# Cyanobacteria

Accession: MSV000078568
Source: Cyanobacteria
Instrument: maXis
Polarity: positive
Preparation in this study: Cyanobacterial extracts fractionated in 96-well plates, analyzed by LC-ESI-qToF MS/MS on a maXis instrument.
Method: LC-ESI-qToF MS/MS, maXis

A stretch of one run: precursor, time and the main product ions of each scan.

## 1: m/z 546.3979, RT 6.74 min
strong (>30%): 546.4020 403.2398 529.3763 530.3804 520.2072 404.2307 121.0637 398.3954 526.9799 127.0397 243.1115 500.9869 520.0262 359.2106 119.0878 447.2149 481.4638 358.7242

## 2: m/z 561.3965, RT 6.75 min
strong (>30%): 561.3950
medium (5-30%): 349.2478
weak (<5%): 451.2435 550.2419 296.2063 56.9230 363.2127 519.2311 307.1260 435.1918 269.8615 528.4891 473.3275 519.4862 453.9407 472.2499 288.9294 339.9951

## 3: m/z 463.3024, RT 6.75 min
strong (>30%): 463.3012
medium (5-30%): 212.1999 461.2765 342.6647 194.0985 460.2962 128.1046 166.9921 208.1214 451.2055 213.2030 460.4117 189.1038 419.2759 111.0444 246.9668 251.1366 374.1960

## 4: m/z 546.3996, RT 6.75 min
strong (>30%): 520.2043 529.3699 546.3967 461.2055
medium (5-30%): 254.8626 165.0942 448.2299 184.1067 276.9997 490.4845 544.7321 530.3770 537.1994 243.1177 507.5031 144.1012 209.1218 379.2023

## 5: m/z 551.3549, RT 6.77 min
strong (>30%): 551.3557
medium (5-30%): 549.2502
weak (<5%): 520.2101 521.2052 526.9838 186.0823 465.2441 549.4866 226.9534 522.2067 419.1843 509.2744 489.2555 477.1871 303.1441 549.6825 536.2311 271.1541

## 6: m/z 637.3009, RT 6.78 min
strong (>30%): 637.3018
medium (5-30%): 593.3114 547.2689 474.2422 491.2443 565.2753 537.2515 619.2874 591.2652 546.2560 520.2706 283.1462 594.3135 620.2700 592.2514 634.4498
weak (<5%): 448.2699 573.2478

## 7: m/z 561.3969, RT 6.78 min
strong (>30%): 561.3959
medium (5-30%): 363.2279 521.2160
weak (<5%): 288.9178 499.4912 503.3373 508.2409 479.2391 188.0325 264.9017 349.8979 507.1982 514.8469 522.6757 263.1295 350.2534 424.2011 422.9846

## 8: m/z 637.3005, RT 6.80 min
strong (>30%): 637.2996
medium (5-30%): 547.2651 593.3101 503.2463 565.2853 619.2875 491.2466 548.2611 363.2166 595.2680
weak (<5%): 391.2138 438.1815 502.2841 477.3239 492.2484 566.2797 317.6827 233.0818

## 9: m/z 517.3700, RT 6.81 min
strong (>30%): 517.3704
medium (5-30%): 514.3105 515.3156 507.4928 498.4934 378.1295 495.7484 123.0206 402.3260 481.7084 315.1902 506.3022 188.1253 420.1934 485.5119 442.1659 373.1418 515.2715

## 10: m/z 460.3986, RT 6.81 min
strong (>30%): 460.3958 441.3155
medium (5-30%): 441.1871 122.0973 419.1971 286.0965 440.3389 316.1910 347.2188 446.3147 377.9399 171.0597 177.1098 155.0680 351.2357 414.2012 309.1944 327.2322

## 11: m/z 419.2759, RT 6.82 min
strong (>30%): 419.2766
weak (<5%): 327.6894 293.1361 358.7353 413.1930 370.8729 136.0413 252.8868 386.1518 408.6541 398.3356 189.0599 213.0427 247.1186 319.1778 326.2067 348.1353 355.2306

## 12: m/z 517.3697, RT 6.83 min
strong (>30%): 517.3682 515.3143
medium (5-30%): 463.3047 480.7389 395.1523 215.1190 217.1263 330.9690 480.9789 509.9988 480.4727 135.0518 258.9778 283.2655 431.0908 507.4984 514.3135 265.2580

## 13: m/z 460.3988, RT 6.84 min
strong (>30%): 151.0397 156.0833 176.1231 188.0788 460.3975 167.0332 458.2393 315.1772 337.1604 111.0401 428.0630 98.9772 436.2926 336.1415 170.9841 176.1575 442.2410 334.2358

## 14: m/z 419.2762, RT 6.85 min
strong (>30%): 419.2757
weak (<5%): 293.1326 416.2470 282.8535 302.8872 292.8858 413.3183 325.0214 294.1304 416.3647 139.0758 331.2188 141.0922 394.1873 363.3300 157.0769 246.1183 158.1189

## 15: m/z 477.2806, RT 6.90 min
strong (>30%): 477.2798
medium (5-30%): 251.0341 339.2909 411.8026 141.0238 441.2372 438.1989 360.8836 111.0402 212.2024 262.1521 391.1665 207.0804 344.8677 233.1395 348.8785 463.2449 341.1962

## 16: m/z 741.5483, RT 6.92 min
strong (>30%): 741.5464 705.5287 669.5099 651.4883
medium (5-30%): 706.5333 189.1667 215.1775 633.4845 723.5466 737.4361 687.5120 273.1844 480.5209 319.2811 610.7609 709.4769 339.2652 724.5401

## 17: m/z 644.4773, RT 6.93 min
strong (>30%): 644.4847 642.2642 641.2602 568.2305
medium (5-30%): 517.2509 517.2839 570.2394 641.3983 577.2021 621.6747 501.2631 598.6622 313.2674 443.1415 340.2154 523.1398 558.8547 613.2424

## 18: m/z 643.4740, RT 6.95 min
strong (>30%): 643.4743
medium (5-30%): 641.2590
weak (<5%): 640.4139 640.2799 331.2213 568.2342 641.4172 482.4231 639.4039 212.1982 518.2711 155.1027 475.8508 569.2299 140.9599 544.4290 488.7712 456.3184

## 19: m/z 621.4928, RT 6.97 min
strong (>30%): 459.4400 460.4442 405.4073
medium (5-30%): 441.4303 423.4188 406.4124 424.4175 442.4319 363.3665 461.4435 388.3999 425.4217 619.4119 379.3870 169.1621
weak (<5%): 387.3981 621.4958 397.4086

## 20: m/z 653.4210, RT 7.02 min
strong (>30%): 653.4236
medium (5-30%): 651.3890 651.2361 650.2319 483.3683 313.2815 331.2193 509.2173 649.4584 650.4557 377.2553 503.8912 553.5600 417.1472 525.2542 201.0728 234.1831 263.1230

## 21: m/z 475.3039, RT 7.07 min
strong (>30%): 475.3039 473.3447
medium (5-30%): 373.7134 373.2170 464.0548 215.2009 318.1973 428.8706 455.3708 472.3031 472.7906 258.1874 177.1125 165.0891 232.1256 285.2555 415.7053 179.0700

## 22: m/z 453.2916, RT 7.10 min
strong (>30%): 453.2908
weak (<5%): 451.2634 351.1985 144.0797 425.7191 166.0930 211.1153 366.7297 210.1230 254.1425 362.2232 303.0932 356.9282 390.4189 267.1219 387.6866 351.7016 384.6671

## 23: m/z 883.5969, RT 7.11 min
strong (>30%): 883.5961
medium (5-30%): 746.1307 219.1133 697.8300 674.3504 653.2295 509.2890 672.3414 804.9502 515.7639 684.4939 810.8166 813.8004 823.3841 621.4909 362.0679 588.6482 506.1273

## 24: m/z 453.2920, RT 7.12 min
strong (>30%): 453.2923
medium (5-30%): 351.1999
weak (<5%): 232.1251 352.2046 450.7903 351.7052 450.2808 329.1901 265.1650 451.3125 145.0824 188.1105 166.0880 177.1160 307.1731 382.8815 394.2746 440.2553

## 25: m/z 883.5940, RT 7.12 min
strong (>30%): 883.5909
medium (5-30%): 611.8188 615.4673 738.1768 759.6965 626.2685 762.2825 145.0489 858.3865 594.4913 735.4053 365.2905 496.5819 835.0533 364.1578 645.4447 800.5013 672.4837

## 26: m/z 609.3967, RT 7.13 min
strong (>30%): 609.3936
medium (5-30%): 574.8185 364.1730 277.1621 226.9440 276.1127 509.2982 305.1828 566.3926 574.2127 519.2336 607.3928 263.1230 318.8864 425.2676 528.7724 418.6608 379.1790

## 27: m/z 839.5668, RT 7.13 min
strong (>30%): 839.5671
medium (5-30%): 158.9610 836.7565 437.1413 608.2696 541.7899 712.3585 754.2917 760.9532 481.3240 758.5120 723.8414 539.2680 612.8482 789.9777 835.5991
weak (<5%): 253.1592 715.4375

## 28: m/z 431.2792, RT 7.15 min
strong (>30%): 431.2798
weak (<5%): 429.3152 329.1880 226.9522 221.1380 428.2738 329.6880 330.1887 133.0868 340.2104 428.7759 324.2328 199.1275 245.1110 347.0334 337.2300 175.1052 240.1415

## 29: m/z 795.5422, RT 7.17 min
strong (>30%): 795.5424
weak (<5%): 793.4729 793.5786 792.5977 681.9227 656.3873 734.5849 308.1418 313.2765 586.3568 147.1128 165.0916 791.6015 223.0909 726.9879 227.9598 603.4440 749.4998

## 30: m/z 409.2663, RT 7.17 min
strong (>30%): 409.2662
medium (5-30%): 406.7630 177.1083
weak (<5%): 307.1776 363.2061 406.2999 402.2541 216.1420 407.2940 339.1185 221.1429 269.1034 393.7846 370.9420 294.1477 318.6945 391.2019 356.1315

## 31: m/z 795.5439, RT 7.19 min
strong (>30%): 795.5427
weak (<5%): 226.9551 793.5922 178.1230 526.5273 235.2105 622.7516 671.7169 608.5687 662.3615 688.7847 657.6880 705.1836 541.2338 551.3376 379.9117 782.1038 131.0846

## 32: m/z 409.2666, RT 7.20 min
strong (>30%): 409.2644
weak (<5%): 362.9091 153.0103 318.1971 406.7599 407.2692 367.1795 392.2457 156.1430 382.3752 307.6685 388.8852 243.8660 307.1747 308.1487 166.0904 348.1872 406.2596

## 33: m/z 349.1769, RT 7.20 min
strong (>30%): 349.1756
medium (5-30%): 330.2235 347.2167 325.1041 189.0900 275.2434 301.1812 164.1034 262.1745 292.0452 329.2183 342.8672 330.7228 282.0942 230.9202 331.1682 125.0576 218.1275

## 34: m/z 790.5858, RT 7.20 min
strong (>30%): 790.5899
medium (5-30%): 243.9437 627.5289 678.7921 509.1766 404.8648 592.2753 681.8290 248.9899 780.3959 131.0709 552.5253 675.4412 508.3506 315.3844 331.2841 727.1915 237.2202

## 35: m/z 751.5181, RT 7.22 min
strong (>30%): 751.5168
weak (<5%): 748.5657 747.5613 469.2787 748.8467

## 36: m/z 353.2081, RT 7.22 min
strong (>30%): 353.2088
medium (5-30%): 351.1944 338.3564 197.0235
weak (<5%): 271.1149 331.2969 152.8921 220.1751 247.2061 344.2136 320.2311 351.1646 210.1360 320.6836 97.0481 195.0172 215.0606 251.1647

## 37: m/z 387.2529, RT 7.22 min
strong (>30%): 387.2526
medium (5-30%): 177.1123 384.2507 318.2067 317.2044 293.1414 385.2884
weak (<5%): 373.2338 357.1349 384.7448 385.2468 161.0631 271.1248 144.0796 375.1665 133.0953 245.1451 212.2015

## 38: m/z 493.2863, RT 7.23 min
strong (>30%): 493.2872
medium (5-30%): 111.0431 195.0005 450.9980 329.2549 121.1074 352.2694 288.9210 401.1608 196.0024 208.1126 376.9033 222.9094 251.0327 310.1643 480.7038 490.2902 136.9923

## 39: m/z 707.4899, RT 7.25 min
strong (>30%): 707.4904
weak (<5%): 504.3109 703.5375 583.3482 377.1932 494.0434 544.7353 674.4691 652.7686 705.3580 298.0965 389.1849 400.2724 569.8472 144.0963 436.2801 561.8602 644.4991

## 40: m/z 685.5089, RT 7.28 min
strong (>30%): 503.3064 504.3052 177.1135
medium (5-30%): 504.0340 133.0840 269.2373 460.2841 360.2599 683.4321 221.1426 525.0807 159.1166 285.1714 424.1641 441.0114 683.5341 179.1206 308.7185

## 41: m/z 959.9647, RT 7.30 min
strong (>30%): 959.9641
medium (5-30%): 308.2467 198.9841 939.9867 409.0044 779.7348 869.3549 683.4102 869.3021 458.8816 531.3477 862.3680 731.1368 482.2939 535.3097 791.2089 888.2469 635.4466

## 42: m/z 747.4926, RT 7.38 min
strong (>30%): 747.4963 535.3122 469.2763
medium (5-30%): 536.3129 523.3270 495.2933 482.3203 537.3359 475.3259 313.2711 655.7963 405.2858 371.2643 381.2244 497.3073 705.4433 339.2899 683.8579

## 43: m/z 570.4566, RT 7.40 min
strong (>30%): 371.2270 570.4559
medium (5-30%): 567.2888 568.2908 177.1113 285.2404 340.2853 339.2892 133.0872 311.2558 549.4941 221.1375 286.2413 550.4816 553.4277 263.1231 327.1964 221.9391

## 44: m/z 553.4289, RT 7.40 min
strong (>30%): 371.2255 551.2649
medium (5-30%): 372.2282 133.0845 177.1119 283.1740 327.2046 523.2659 373.2206 461.2248 551.3531 44.9226 158.9937 425.2145 511.4972 488.8200 221.1396 530.9810

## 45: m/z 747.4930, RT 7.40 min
strong (>30%): 535.3144 747.4929
medium (5-30%): 339.2942 536.3172 495.2985 497.3186 282.2918 105.0740 538.3120 694.7845 177.1020 259.0710 447.2783 448.3144 696.2017 616.7026 652.3503 285.2288

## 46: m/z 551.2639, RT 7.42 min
strong (>30%): 551.2643 371.2274
medium (5-30%): 372.2304 177.1111 283.1726
weak (<5%): 133.0856 523.2657 526.9893 533.2634 534.2496 536.9998 421.2328 524.2703 504.2184 221.1372 226.9552 462.2373 525.2610

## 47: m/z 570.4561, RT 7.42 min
strong (>30%): 371.2288 570.4570 568.2974 567.2975 339.2878 313.2738
medium (5-30%): 553.4218 283.1737 468.2794 475.2349 510.2625 493.2304 133.0882 549.2886 221.1304 135.1167 341.1634 340.3000

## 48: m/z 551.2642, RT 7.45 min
strong (>30%): 551.2654
medium (5-30%): 371.2250 533.2539 523.2695 461.2282
weak (<5%): 133.0854 524.2839 477.2131 548.3626 505.2722 522.2159 505.2393 519.2325 482.2592 474.2407 535.2568 134.0892 521.2164

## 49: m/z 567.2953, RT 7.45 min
strong (>30%): 567.2938
medium (5-30%): 339.2858 285.2403 311.2534 509.2495 549.4832 481.2577 423.2141 371.2283 550.2836 540.3015 539.2974 226.9514 479.2423 468.2781 347.1263 548.2395 376.8575

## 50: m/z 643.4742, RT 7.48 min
strong (>30%): 643.4752
medium (5-30%): 641.2989 333.2407 440.6819 549.6574 528.8371 442.6897 531.2703 554.2820 554.8538 406.2282 444.8657 254.1929 278.1208 353.1336 353.2308 588.1855 640.4135

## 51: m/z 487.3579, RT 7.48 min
strong (>30%): 487.3591
medium (5-30%): 485.3093 414.7325 382.7028 288.1574 410.8707 105.0700 426.8950 454.3018 246.0189 370.2337 219.1137 220.9352 163.0193
weak (<5%): 353.2121 272.1980 472.3023 469.2919

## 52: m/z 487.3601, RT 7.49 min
strong (>30%): 487.3604
weak (<5%): 485.3215 417.1638 276.1956 445.2813 448.8963 299.1976 355.2086 437.2041 460.2260 199.1360 339.7350 424.1729 161.0710 220.1135 288.1609 330.9043 333.2401

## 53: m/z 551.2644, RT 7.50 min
strong (>30%): 551.2625
medium (5-30%): 371.2312 549.4794 533.2814 409.9996 517.9818 356.9174 115.9658 527.9904 523.2643 358.2346 502.8378 433.2513 449.2253 509.3121 155.0062 487.3692 508.2033

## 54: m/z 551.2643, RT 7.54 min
strong (>30%): 551.2635
medium (5-30%): 533.2616 463.2096 548.3564 265.1674 260.9772 534.2512 549.4724 461.2292 371.2174 450.2088 422.2004 479.2653 509.4958 512.9744 548.0015 313.1547 217.1909

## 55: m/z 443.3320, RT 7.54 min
strong (>30%): 443.3345
medium (5-30%): 405.2520 264.1636 234.9970 282.2750 314.2757 434.2540 156.1406 172.9548 384.2614 391.2689 381.3369 418.2373 425.7972 335.6894 170.1057 185.0396 214.9149

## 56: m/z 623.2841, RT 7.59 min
strong (>30%): 623.2838 620.4456
medium (5-30%): 561.2493 621.4379 619.4348 621.2637 562.2495 459.4395 460.4374 548.2341 333.2399 581.3125 533.2487 427.3554 618.2606 427.3884 171.1040 579.2844

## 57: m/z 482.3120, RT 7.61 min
strong (>30%): 482.3127
medium (5-30%): 479.2592 212.1991 480.5610 288.9212 373.2086 382.2120 471.2513 330.7375 133.0861 286.7062 345.2782 210.1144 412.1057 467.7581 373.7144 479.3626 480.2743

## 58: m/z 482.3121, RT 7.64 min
strong (>30%): 482.3119
medium (5-30%): 373.2123
weak (<5%): 139.0829 480.2719 373.7147 473.1368 479.7940 209.0268 229.2236 390.8438 254.1435 394.2627 446.2220 458.5447 480.5570 479.3348 479.7695 374.2090

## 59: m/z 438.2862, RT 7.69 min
strong (>30%): 438.2872
medium (5-30%): 329.6880 183.0409 340.2052 279.1505 435.7318 426.8535 339.1737 149.1039 153.0867 182.0305 254.1451 338.8402 343.1255 401.2051 263.0650 325.0971 329.1842

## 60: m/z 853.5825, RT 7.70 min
strong (>30%): 853.5872
medium (5-30%): 331.2279 226.9513 807.9937 810.0182 180.0836 177.1231 418.2334 851.0319 342.0829 498.4021
weak (<5%): 347.2523 844.0671 317.2005 797.8683 831.5086 406.2399 799.5726

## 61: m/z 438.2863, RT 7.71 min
strong (>30%): 438.2861
weak (<5%): 329.1852 435.7780 313.2736 329.6891 435.2764 384.2525 289.9405 421.1243 188.1039 318.1939 338.1775 338.2487 414.7849 285.1649 398.7492 401.1534 286.2111

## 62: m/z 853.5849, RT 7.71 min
strong (>30%): 853.5835
medium (5-30%): 850.0304
weak (<5%): 536.8445 340.3918 363.9225 333.0982 738.4150 724.7201 795.9020 728.4810 291.0667 820.7426 226.9504 572.4116 624.3128 304.1685 327.2323 529.2441

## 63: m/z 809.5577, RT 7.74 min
strong (>30%): 809.5580
weak (<5%): 226.9483 807.4665 805.5905 744.7942 239.2355 737.7172 596.7938 632.4850 591.3509 697.3520 106.0473 612.4443 649.4316 753.7616 798.3068 806.4205 275.0389

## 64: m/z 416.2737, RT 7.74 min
strong (>30%): 416.2733
weak (<5%): 199.1274 318.6981 394.7095 309.1130 144.0726 287.1276 413.7720 293.1894 363.1938 307.1677 414.4524 318.1973 414.2683 307.6849 391.7336 221.1332 211.2021

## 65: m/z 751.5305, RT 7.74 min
strong (>30%): 751.5284
medium (5-30%): 470.2787 469.2776 497.2992 523.3191 524.3271 498.3442 340.3035 415.2957 247.2439 339.2851 489.1675 544.6103 347.2077 473.9729 540.3409 265.2614 317.2040

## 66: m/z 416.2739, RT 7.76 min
strong (>30%): 416.2714
weak (<5%): 413.2624 307.1709 308.1838 396.3878 210.1160 326.7104 315.7064 373.2995 136.9366 188.1062 315.1514 232.0862 336.1235 329.2407 356.1579 373.1649 388.2905

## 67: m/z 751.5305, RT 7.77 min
strong (>30%): 751.5272
medium (5-30%): 285.2394 523.3202 469.2798 497.3054 470.2760 217.0912 557.3126 610.7905 243.0790 599.0763 747.9697 546.8234 495.2952 498.3221 572.5495 107.0870 363.0383

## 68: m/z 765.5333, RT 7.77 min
strong (>30%): 765.5316
weak (<5%): 492.8722 226.9517 693.5729 471.8045 713.8840 374.1383 499.8249 741.6525 716.7904 516.9490 500.9602 467.1858 637.1788 519.3638 665.2490 676.7303 288.9128

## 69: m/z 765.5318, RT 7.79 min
strong (>30%): 765.5308
weak (<5%): 762.5172 430.9107 762.5757 761.6105 233.2246 149.1087 681.2786 141.0214 243.1239 705.7126 717.0911 558.3043 286.9927 631.4142 225.1558 674.7383 462.3158

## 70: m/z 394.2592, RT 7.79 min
strong (>30%): 394.2604
medium (5-30%): 391.7485 344.1806 296.1606
weak (<5%): 329.2046 285.1648 392.2439 373.2379 252.1563 362.7046 191.0685 271.1381 277.0826 346.6775 211.0459 133.0838 365.1383 164.1009

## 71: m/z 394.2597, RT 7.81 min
strong (>30%): 394.2605
medium (5-30%): 392.2430 285.1626
weak (<5%): 210.1304 391.2444 205.0833 177.1178 295.2215 356.1730 350.8666 372.4424 253.1371 364.9293 199.0431 321.1046 392.7510 281.2060 371.7284

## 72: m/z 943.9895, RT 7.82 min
strong (>30%): 943.9875
medium (5-30%): 941.6308 751.5338 887.6718 225.1499 175.1157 940.5910 360.1808 572.2400 640.6047 742.3628 881.1136 469.3306 858.5441 220.1753 459.4360 757.4874 926.8525

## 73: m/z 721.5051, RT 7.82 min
strong (>30%): 721.5040
weak (<5%): 391.2454 391.2729 419.2824 137.0950 403.2208 298.3133 652.5839 226.9543 674.2680 133.0930 313.2643 656.7547 362.8638 406.1637 674.2163 269.1851 297.2589

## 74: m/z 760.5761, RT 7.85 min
strong (>30%): 566.4700 113.0606 471.8954 758.9782 760.5795 551.2493 221.1481 424.9025 414.8740 723.5150 158.9702 225.1230 283.1953 716.2098 537.2365 594.5351 706.2523 133.0862
